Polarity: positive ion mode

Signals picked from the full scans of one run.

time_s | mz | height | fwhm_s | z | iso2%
761 | 279.159 | 5.5e1 | 14 | - | -
761 | 512.406 | 5.7e1 | 17 | - | -
762 | 141.961 | 5.9e1 | 18 | - | -
762 | 556.425 | 4.9e1 | 5 | - | -
762 | 498.387 | 3.1e1 | 4 | - | -
764 | 130.008 | 4.9e1 | 13 | - | -
764 | 366.314 | 3.3e1 | 6 | - | -
765 | 335.281 | 4.3e1 | 3 | - | -
765 | 149.956 | 4.5e1 | 26 | - | -
766 | 512.397 | 5.0e1 | 6 | - | -
766 | 149.954 | 4.3e1 | 5 | - | -
767 | 143.963 | 5.0e1 | 15 | - | -
768 | 468.375 | 4.9e1 | 8 | - | -
768 | 141.984 | 3.7e1 | 4 | - | -
768 | 366.326 | 3.6e1 | 6 | - | -
769 | 141.962 | 5.3e1 | 11 | - | -
770 | 410.343 | 4.6e1 | 25 | - | -
770 | 143.961 | 4.2e1 | 6 | - | -
770 | 140.998 | 3.7e1 | 16 | - | -
770 | 182.971 | 7.2e1 | 11 | - | -
773 | 223.987 | 3.8e1 | 15 | - | -
773 | 141.988 | 3.4e1 | 9 | - | -
775 | 396.339 | 3.9e1 | 6 | - | -
775 | 600.440 | 3.7e1 | 4 | - | -
775 | 143.964 | 3.9e1 | 4 | - | -
776 | 556.425 | 4.2e1 | 5 | - | -
777 | 512.398 | 5.6e1 | 17 | - | -
778 | 614.475 | 3.6e1 | 4 | - | -
779 | 528.400 | 4.9e1 | 4 | - | -
779 | 149.954 | 4.0e1 | 14 | - | -
779 | 141.984 | 3.9e1 | 4 | - | -
780 | 143.962 | 4.5e1 | 5 | - | -
780 | 184.987 | 9.9e1 | 25 | - | -
780 | 396.338 | 5.2e1 | 4 | - | -
780 | 154.971 | 3.6e1 | 5 | - | -
781 | 182.966 | 7.2e1 | 13 | - | -
781 | 396.331 | 4.4e1 | 10 | - | -
782 | 380.323 | 3.3e1 | 8 | - | -
782 | 658.496 | 3.1e1 | 9 | - | -
783 | 556.430 | 4.8e1 | 4 | - | -
783 | 379.301 | 3.2e1 | 10 | - | -
783 | 468.376 | 5.1e1 | 12 | - | -
784 | 223.987 | 5.2e1 | 6 | - | -
784 | 410.351 | 5.0e1 | 7 | - | -
785 | 141.960 | 4.3e1 | 11 | - | -
787 | 424.355 | 4.8e1 | 19 | - | -
788 | 366.318 | 3.7e1 | 10 | - | -
788 | 130.009 | 3.3e1 | 16 | - | -
788 | 614.474 | 3.2e1 | 6 | - | -
789 | 113.019 | 3.6e1 | 5 | - | -
789 | 182.961 | 6.6e1 | 3 | - | -
791 | 570.449 | 4.6e1 | 13 | 1 | -
791 | 102.127 | 3.1e1 | 6 | - | -
792 | 158.963 | 5.8e1 | 7 | - | -
793 | 141.986 | 3.2e1 | 5 | - | -
794 | 186.972 | 7.5e1 | 7 | - | -
794 | 454.362 | 3.9e1 | 7 | - | -
795 | 658.497 | 3.6e1 | 11 | - | -
795 | 482.388 | 3.2e1 | 4 | - | -
795 | 658.485 | 3.5e1 | 10 | - | -
796 | 143.960 | 5.0e1 | 5 | - | -
796 | 149.954 | 4.3e1 | 9 | - | -
797 | 182.964 | 8.1e1 | 7 | - | -
797 | 440.347 | 5.3e1 | 9 | - | -
797 | 528.407 | 5.0e1 | 7 | - | -
797 | 241.887 | 3.4e1 | 4 | - | -
798 | 512.399 | 5.6e1 | 9 | - | -
798 | 165.986 | 3.4e1 | 4 | - | -
798 | 396.336 | 4.8e1 | 18 | - | -
798 | 468.370 | 4.0e1 | 8 | - | -
799 | 158.964 | 6.0e1 | 26 | - | -
799 | 424.360 | 4.6e1 | 8 | - | -
799 | 570.437 | 4.4e1 | 5 | - | -
799 | 572.424 | 3.5e1 | 7 | - | -
800 | 165.989 | 3.7e1 | 31 | - | -
801 | 140.997 | 5.2e1 | 30 | - | -
801 | 614.481 | 4.1e1 | 4 | - | -
802 | 528.399 | 5.2e1 | 8 | - | -
802 | 149.955 | 4.2e1 | 3 | - | -
803 | 528.409 | 5.8e1 | 8 | - | -
804 | 102.508 | 3.3e1 | 18 | - | -
804 | 165.985 | 3.2e1 | 6 | - | -
804 | 335.276 | 3.1e1 | 10 | - | -
805 | 410.352 | 5.8e1 | 9 | 1 | -
805 | 556.437 | 3.6e1 | 4 | - | -
806 | 143.961 | 5.5e1 | 5 | - | -
806 | 570.444 | 4.6e1 | 5 | - | -
807 | 526.427 | 4.1e1 | 6 | - | -
807 | 422.369 | 3.2e1 | 3 | - | -
807 | 410.359 | 5.2e1 | 4 | - | -
807 | 658.492 | 3.8e1 | 6 | - | -
807 | 408.354 | 3.1e1 | 11 | - | -
808 | 468.370 | 4.4e1 | 2 | - | -
809 | 454.369 | 4.7e1 | 23 | - | -
809 | 790.565 | 3.1e1 | 5 | - | -
810 | 153.954 | 3.1e1 | 4 | - | -
810 | 526.417 | 4.9e1 | 12 | - | -
810 | 142.993 | 3.2e1 | 6 | - | -
811 | 366.319 | 4.0e1 | 13 | - | -
811 | 422.358 | 3.3e1 | 7 | - | -
812 | 184.985 | 1.2e2 | 6 | - | -
813 | 165.985 | 3.7e1 | 6 | - | -
813 | 436.387 | 3.2e1 | 9 | - | -
814 | 149.955 | 4.3e1 | 37 | - | -
814 | 141.986 | 5.0e1 | 15 | - | -
814 | 422.370 | 4.1e1 | 13 | - | -
815 | 526.422 | 5.9e1 | 4 | - | -
815 | 154.969 | 4.9e1 | 7 | 1 | -
815 | 408.352 | 3.9e1 | 8 | - | -
815 | 223.989 | 6.3e1 | 30 | - | -
815 | 440.352 | 5.0e1 | 7 | - | -
815 | 335.277 | 3.6e1 | 9 | - | -
816 | 102.508 | 3.6e1 | 57 | - | -
816 | 141.960 | 3.8e1 | 12 | - | -
817 | 572.439 | 3.2e1 | 4 | - | -
817 | 468.383 | 3.8e1 | 5 | - | -
818 | 186.976 | 6.8e1 | 11 | - | -
818 | 424.370 | 5.4e1 | 6 | - | -
818 | 115.966 | 4.7e1 | 102 | - | -
819 | 366.315 | 4.1e1 | 3 | - | -
819 | 158.005 | 3.9e1 | 5 | - | -
819 | 436.384 | 3.2e1 | 3 | - | -
821 | 440.357 | 5.6e1 | 6 | - | -
821 | 284.914 | 3.5e1 | 6 | - | -
821 | 223.987 | 6.9e1 | 8 | - | -
821 | 556.430 | 5.0e1 | 18 | - | -
821 | 600.464 | 3.8e1 | 6 | - | -
822 | 438.381 | 6.6e1 | 9 | - | -
822 | 528.401 | 6.4e1 | 8 | - | -
822 | 113.966 | 3.3e1 | 21 | - | -
822 | 412.385 | 3.2e1 | 10 | - | -
822 | 615.472 | 3.1e1 | 6 | - | -
823 | 186.981 | 7.2e1 | 4 | - | -
823 | 243.887 | 3.5e1 | 15 | - | -
823 | 835.593 | 3.2e1 | 6 | - | -
823 | 878.621 | 3.2e1 | 14 | - | -
824 | 396.344 | 5.3e1 | 9 | - | -
824 | 145.956 | 3.7e1 | 26 | - | -
824 | 158.002 | 3.4e1 | 2 | - | -
825 | 790.573 | 6.7e1 | 11 | - | -
825 | 454.372 | 4.6e1 | 5 | - | -
826 | 528.410 | 5.7e1 | 8 | 1 | -
826 | 703.513 | 4.2e1 | 9 | - | -
826 | 450.398 | 4.0e1 | 16 | - | -
826 | 600.444 | 3.4e1 | 3 | - | -
828 | 716.547 | 3.1e1 | 5 | 1 | -
828 | 422.368 | 4.1e1 | 8 | - | -
828 | 366.320 | 4.1e1 | 9 | - | -
828 | 791.569 | 4.1e1 | 29 | - | -
829 | 410.356 | 6.2e1 | 7 | - | -
829 | 834.588 | 5.6e1 | 36 | - | -
829 | 614.470 | 8.5e1 | 9 | - | -
830 | 484.374 | 6.8e1 | 9 | - | -
830 | 408.353 | 4.5e1 | 5 | - | -
830 | 158.965 | 4.8e1 | 3 | - | -
830 | 615.481 | 4.3e1 | 6 | - | -
831 | 556.434 | 4.4e1 | 12 | - | -
831 | 427.379 | 4.3e1 | 3 | - | -
831 | 550.518 | 3.1e1 | 8 | - | -
831 | 790.564 | 7.6e1 | 14 | - | -
832 | 140.997 | 7.5e1 | 60 | - | -
832 | 448.390 | 3.6e1 | 7 | - | -
833 | 335.275 | 3.5e1 | 7 | - | -
833 | 658.496 | 1.2e2 | 15 | - | -
833 | 760.549 | 3.2e1 | 4 | - | -
834 | 186.978 | 7.7e1 | 16 | - | -
834 | 410.349 | 7.3e1 | 5 | - | -
834 | 424.365 | 6.8e1 | 6 | - | -
835 | 182.964 | 1.0e2 | 25 | - | -
835 | 746.543 | 9.8e1 | 46 | - | -
835 | 243.885 | 4.3e1 | 17 | - | -
835 | 165.988 | 3.8e1 | 27 | - | -
835 | 835.595 | 3.3e1 | 14 | - | -
835 | 573.460 | 3.2e1 | 6 | - | -
835 | 702.516 | 1.2e2 | 46 | - | -
835 | 659.501 | 5.5e1 | 10 | - | -
835 | 468.369 | 4.1e1 | 5 | - | -
836 | 440.355 | 7.1e1 | 7 | - | -
836 | 466.417 | 3.8e1 | 8 | - | -
836 | 450.402 | 5.3e1 | 5 | - | -
837 | 482.391 | 7.7e1 | 4 | - | -
837 | 747.549 | 4.1e1 | 6 | - | -
837 | 527.428 | 3.9e1 | 9 | - | -
837 | 448.378 | 3.8e1 | 3 | - | -
837 | 153.958 | 3.5e1 | 6 | - | -
838 | 438.387 | 9.7e1 | 15 | - | -
838 | 452.403 | 6.8e1 | 5 | - | -
838 | 412.387 | 4.1e1 | 10 | - | -
838 | 437.384 | 3.4e1 | 4 | - | -
838 | 716.539 | 4.2e1 | 6 | 1 | -
838 | 480.439 | 3.5e1 | 4 | - | -
839 | 703.516 | 6.2e1 | 17 | - | -
839 | 410.351 | 7.8e1 | 9 | - | -
839 | 536.500 | 4.3e1 | 6 | - | -
839 | 574.515 | 3.1e1 | 8 | - | -
840 | 141.960 | 3.8e1 | 5 | - | -
840 | 576.541 | 3.2e1 | 18 | - | -
840 | 512.400 | 4.7e1 | 25 | - | -
841 | 408.361 | 5.9e1 | 5 | - | -
841 | 436.382 | 5.5e1 | 16 | - | -
